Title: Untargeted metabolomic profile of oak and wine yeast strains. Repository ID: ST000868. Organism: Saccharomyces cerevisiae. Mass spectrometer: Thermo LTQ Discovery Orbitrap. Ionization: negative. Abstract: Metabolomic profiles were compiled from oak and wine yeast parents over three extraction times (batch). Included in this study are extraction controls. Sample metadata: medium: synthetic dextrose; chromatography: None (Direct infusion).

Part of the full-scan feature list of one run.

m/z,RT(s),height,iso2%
163.893,3,9.7e4,-
163.929,3,9.8e4,-
163.915,3,6.1e4,-
655.816,4,3.2e5,-
656.068,4,8.4e4,-
656.093,4,8.3e4,-
72.851,4,6.0e4,-
679.497,4,5.6e4,-
72.870,4,4.4e4,-
655.700,4,3.0e5,-
326.581,4,1.9e5,-
163.917,4,7.5e4,-
163.956,4,6.9e4,-
163.978,4,5.8e4,-
419.486,4,3.1e4,-
163.888,5,7.0e4,-
96.960,5,5.5e6,-
655.479,5,3.1e5,-
655.457,5,2.8e5,-
326.591,5,2.2e5,-
338.989,5,1.3e5,-
314.864,5,6.4e4,-
677.497,5,4.9e4,-
357.014,5,3.3e4,-
163.860,6,1.0e5,-
72.823,6,8.6e4,-
72.825,6,6.4e4,-
81.647,6,3.2e4,-
654.875,6,1.6e5,-
163.775,6,7.7e4,-
451.330,6,3.5e4,-
655.131,7,3.3e5,-
216.910,7,2.7e5,-
330.851,7,2.3e5,-
654.772,7,1.6e5,-
352.833,7,1.2e5,-
259.022,7,1.1e5,-
306.076,7,9.4e4,-
143.035,7,9.2e4,-
271.228,7,8.5e4,-
163.754,7,8.1e4,-
163.770,7,7.6e4,-
311.169,7,7.6e4,-
163.740,7,7.3e4,-
72.777,7,6.9e4,-
72.779,7,6.4e4,-
163.767,7,5.4e4,-
163.759,7,5.3e4,-
72.765,7,5.0e4,-
72.783,7,4.5e4,-
72.761,7,4.4e4,-
326.633,7,4.4e4,-
292.895,7,3.0e4,-
96.960,7,9.6e6,-
194.928,7,2.2e6,-
227.202,7,1.1e6,-
98.956,7,4.6e5,-
71.014,7,1.7e5,-
163.808,7,1.2e5,-
253.217,7,1.0e5,-
131.083,7,9.1e4,-
72.803,7,5.9e4,-
72.798,7,5.1e4,-
143.108,7,5.1e4,-
81.953,7,5.0e4,-
196.932,7,4.3e4,-
280.985,7,4.3e4,-
265.148,7,3.9e4,-
118.051,7,3.7e4,-
699.748,7,3.6e4,-
171.139,8,1.6e5,-
163.822,8,1.2e5,-
91.040,8,1.2e5,-
163.805,8,7.6e4,-
127.052,8,3.5e4,-
195.927,8,3.5e4,-
428.817,8,3.0e4,-
163.862,8,9.0e4,-
72.800,8,8.7e4,-
234.887,8,4.3e4,-
79.958,9,1.0e6,-
655.056,9,4.0e5,-
655.102,9,2.3e5,-
654.900,9,2.0e5,-
163.782,9,8.0e4,-
163.797,9,6.8e4,-
72.788,9,6.8e4,-
72.790,9,6.7e4,-
72.770,9,5.6e4,-
72.786,9,4.2e4,-
488.755,9,3.7e4,-
655.349,9,2.4e5,-
196.923,9,1.7e5,-
163.869,9,1.0e5,-
163.811,9,8.3e4,-
72.828,9,7.5e4,-
163.794,9,5.0e4,-
163.841,10,1.0e5,-
163.818,10,8.1e4,-
466.774,10,6.6e4,-
325.184,10,5.4e4,-
116.072,10,5.2e4,-
299.259,10,3.8e4,-
72.848,10,3.6e4,-
232.883,10,2.0e6,-
368.807,10,3.5e5,-
113.025,10,3.1e5,-
495.042,10,1.5e5,-
102.056,10,1.2e5,-
504.729,10,1.1e5,-
281.249,10,1.1e5,-
163.826,10,1.1e5,-
234.883,10,9.3e4,-
72.814,10,8.7e4,-
206.937,10,8.2e4,-
98.965,10,7.2e4,-
370.804,10,7.0e4,-
199.170,10,6.5e4,-
280.985,10,5.6e4,-
655.903,10,5.2e4,-
655.989,10,3.9e4,-
310.012,10,2.3e4,-
234.878,11,1.2e5,-
326.577,11,8.5e4,-
72.818,11,6.0e4,-
72.794,11,5.6e4,-
699.756,11,4.3e4,-
506.726,11,3.5e4,-
163.785,11,9.9e4,-
163.779,11,7.5e4,-
654.733,11,6.3e4,-
72.811,11,5.8e4,-
72.773,11,3.4e4,-
96.970,12,4.6e5,-
89.025,12,3.5e5,-
655.337,12,3.5e5,-
232.893,12,2.6e5,-
450.902,12,1.7e5,-
78.959,12,1.5e5,-
655.795,12,1.2e5,-
163.830,12,1.1e5,-
254.958,12,8.2e4,-
97.960,12,7.3e4,-
272.056,12,6.5e4,-
163.844,12,6.2e4,-
434.929,12,4.2e4,-
404.044,12,3.8e4,-
229.012,12,2.7e4,-
216.919,12,2.6e4,-
194.937,12,5.0e5,-
654.990,12,2.3e5,-
655.031,12,2.2e5,-
71.014,12,1.9e5,-
224.948,12,1.0e5,-
163.791,12,9.8e4,-
72.789,12,8.7e4,-
163.801,12,8.1e4,-
73.030,12,3.0e4,-
277.023,12,4.3e5,-
59.014,13,1.4e5,-
270.839,13,1.3e5,-
655.946,13,9.2e4,-
87.009,13,8.2e4,-
72.853,13,5.1e4,-
679.504,13,5.0e4,-
406.763,13,4.9e4,-
131.035,13,3.9e4,-
188.057,13,2.8e4,-
655.711,13,1.8e5,-
119.035,13,1.1e5,-
163.920,13,9.7e4,-
72.834,13,6.7e4,-
308.795,13,4.9e4,-
281.969,13,3.8e4,-
655.433,14,4.6e5,-
163.860,14,1.0e5,-
85.030,14,1.0e5,-
655.865,14,9.6e4,-
163.853,14,7.4e4,-
163.891,14,7.0e4,-
195.600,14,5.7e4,-
319.925,14,5.3e4,-
88.041,14,4.3e4,-
127.052,14,2.6e4,-
655.291,14,3.9e5,-
132.030,14,8.9e4,-
397.075,14,5.2e4,-
179.056,15,4.5e5,-
145.062,15,3.8e5,-
146.046,15,3.5e5,-
277.033,15,3.4e5,-
101.025,15,3.4e5,-
655.166,15,2.7e5,-
359.119,15,2.5e5,-
134.916,15,1.9e5,-
314.979,15,1.8e5,-
325.125,15,1.3e5,-
163.840,15,1.2e5,-
174.089,15,1.1e5,-
168.991,15,9.0e4,-
654.896,15,7.0e4,-
72.819,15,6.8e4,-
232.902,15,4.8e4,-
293.180,15,4.7e4,-
244.893,15,4.4e4,-
128.036,15,2.5e5,-
352.936,15,7.7e4,-
163.768,15,6.1e4,-
195.593,15,5.8e4,-
163.779,15,5.4e4,-
485.859,15,5.0e4,-
326.562,15,3.9e4,-
655.686,16,5.1e5,-
326.584,16,1.6e5,-
163.907,16,1.1e5,-
72.870,16,6.5e4,-
356.958,16,3.3e4,-
655.201,16,2.1e5,-
326.624,16,1.2e5,-
72.839,16,5.9e4,-
655.601,17,3.3e5,-
163.856,17,5.8e4,-
72.827,17,4.9e4,-
314.989,17,4.8e4,-
183.018,17,4.5e4,-
270.848,17,3.4e4,-
655.485,17,4.7e5,-
72.820,17,8.9e4,-
163.865,17,8.8e4,-
163.836,17,7.0e4,-
194.947,17,6.9e4,-
158.970,17,6.2e4,-
217.012,17,5.9e4,-
72.844,17,4.0e4,-
655.640,18,4.1e5,-
326.600,18,2.1e5,-
655.142,18,1.3e5,-
95.014,18,5.7e4,-
72.864,18,5.6e4,-
72.802,18,4.2e4,-
163.790,18,4.0e4,-
190.882,18,3.5e4,-
367.105,18,2.3e5,-
656.056,18,1.0e5,-
163.928,18,9.8e4,-
156.991,18,8.2e4,-
59.014,18,6.7e4,-
351.221,18,5.4e4,-
163.968,18,5.3e4,-
162.049,18,4.1e4,-
655.013,19,1.3e5,-
184.002,19,8.1e4,-
163.814,19,6.7e4,-
118.051,19,3.7e4,-
326.589,19,2.3e5,-
655.945,19,2.3e5,-
655.983,19,2.1e5,-
163.956,19,1.1e5,-
72.871,19,8.5e4,-
163.903,19,7.9e4,-
72.866,19,7.6e4,-
163.947,19,6.6e4,-
196.962,19,6.6e4,-
195.601,19,6.3e4,-
163.921,19,6.3e4,-
99.009,19,3.8e4,-
159.030,19,3.1e4,-
72.898,19,3.0e4,-
655.780,20,5.0e5,-
655.663,20,4.1e5,-
655.539,20,3.7e5,-
656.022,20,1.5e5,-
655.829,20,1.4e5,-
326.573,20,1.2e5,-
163.932,20,1.1e5,-
656.185,20,7.8e4,-
163.957,20,7.2e4,-
72.886,20,3.9e4,-
83.014,20,3.1e4,-
655.705,20,5.1e5,-
655.766,20,3.4e5,-
655.810,20,2.9e5,-
236.861,20,2.5e5,-
157.064,20,1.5e5,-
163.951,20,8.0e4,-
163.940,20,7.8e4,-
72.862,20,7.8e4,-
160.950,20,6.4e4,-
679.554,20,5.9e4,-
143.108,20,3.3e4,-
134.926,20,3.2e4,-
173.105,20,2.7e4,-
159.007,21,1.5e5,-
59.050,21,1.2e5,-
163.894,21,7.6e4,-
163.910,21,7.5e4,-
272.828,21,6.4e4,-
72.829,21,5.8e4,-
154.916,21,4.5e4,-
655.565,21,6.0e5,-
72.846,21,8.0e4,-
72.836,21,7.9e4,-
272.838,21,5.2e4,-
655.585,22,4.8e5,-
656.069,22,2.2e5,-
163.898,22,1.2e5,-
163.914,22,9.2e4,-
72.848,22,7.5e4,-
163.925,22,7.4e4,-
205.035,22,4.0e4,-
163.945,22,8.6e4,-
163.998,22,7.5e4,-
164.017,22,7.1e4,-
72.877,22,5.6e4,-
72.874,22,5.6e4,-
238.859,22,5.3e4,-
72.863,22,4.2e4,-
656.266,23,2.7e5,-
656.130,23,2.4e5,-
198.905,23,1.1e5,-
336.817,23,7.8e4,-
163.965,23,7.0e4,-
72.879,23,5.2e4,-
164.047,23,4.5e4,-
72.906,23,4.3e4,-
72.913,23,3.8e4,-
164.056,23,3.8e4,-
292.827,23,3.3e4,-
72.928,23,3.0e4,-
656.114,23,4.0e5,-
656.313,23,1.2e5,-
656.342,23,1.2e5,-
115.017,23,9.2e4,-
164.023,23,8.8e4,-
72.900,23,6.9e4,-
164.030,23,6.8e4,-
72.888,23,5.8e4,-
164.035,23,5.7e4,-
72.912,23,5.6e4,-
164.051,23,5.1e4,-
72.890,23,4.8e4,-
164.068,23,4.7e4,-
72.908,23,4.5e4,-
72.918,23,4.3e4,-
195.602,23,4.3e4,-
72.902,23,4.2e4,-
72.897,23,3.9e4,-
164.095,23,2.8e4,-
655.964,24,2.5e5,-
326.624,24,1.4e5,-
163.974,24,9.9e4,-
163.961,24,9.3e4,-
72.883,24,6.0e4,-
163.987,24,5.9e4,-
164.012,24,5.1e4,-
656.004,24,4.9e5,-
220.887,24,9.5e4,-
72.884,24,6.9e4,-
72.881,24,6.4e4,-
116.960,24,5.7e4,-
72.894,24,5.4e4,-
222.106,24,4.6e4,-
180.988,24,2.8e4,-
326.605,25,2.0e5,-
656.040,25,1.5e5,-
163.984,25,8.4e4,-
72.874,25,5.2e4,-
72.898,25,3.4e4,-
655.890,25,2.9e5,-
655.937,25,2.1e5,-
163.935,25,8.4e4,-
163.970,25,4.3e4,-
196.349,25,2.7e4,-
485.925,26,5.7e4,-
699.733,26,4.4e4,-
72.824,26,3.4e4,-
320.844,26,3.2e4,-
163.867,26,8.9e4,-
655.360,26,3.7e5,-
163.814,26,1.0e5,-
163.854,26,9.9e4,-
72.810,26,5.8e4,-
419.503,26,2.4e4,-
326.597,27,2.0e5,-
163.846,27,8.4e4,-
78.959,27,2.9e4,-
195.589,27,2.3e4,-
655.790,27,3.6e5,-
656.052,27,1.5e5,-
164.005,27,6.2e4,-
163.892,27,5.8e4,-
163.991,28,7.8e4,-
163.920,28,7.2e4,-
72.886,28,5.7e4,-
72.895,28,3.6e4,-
326.584,28,2.2e5,-
163.977,28,9.1e4,-
163.937,28,9.0e4,-
72.859,28,6.7e4,-
163.948,28,6.7e4,-
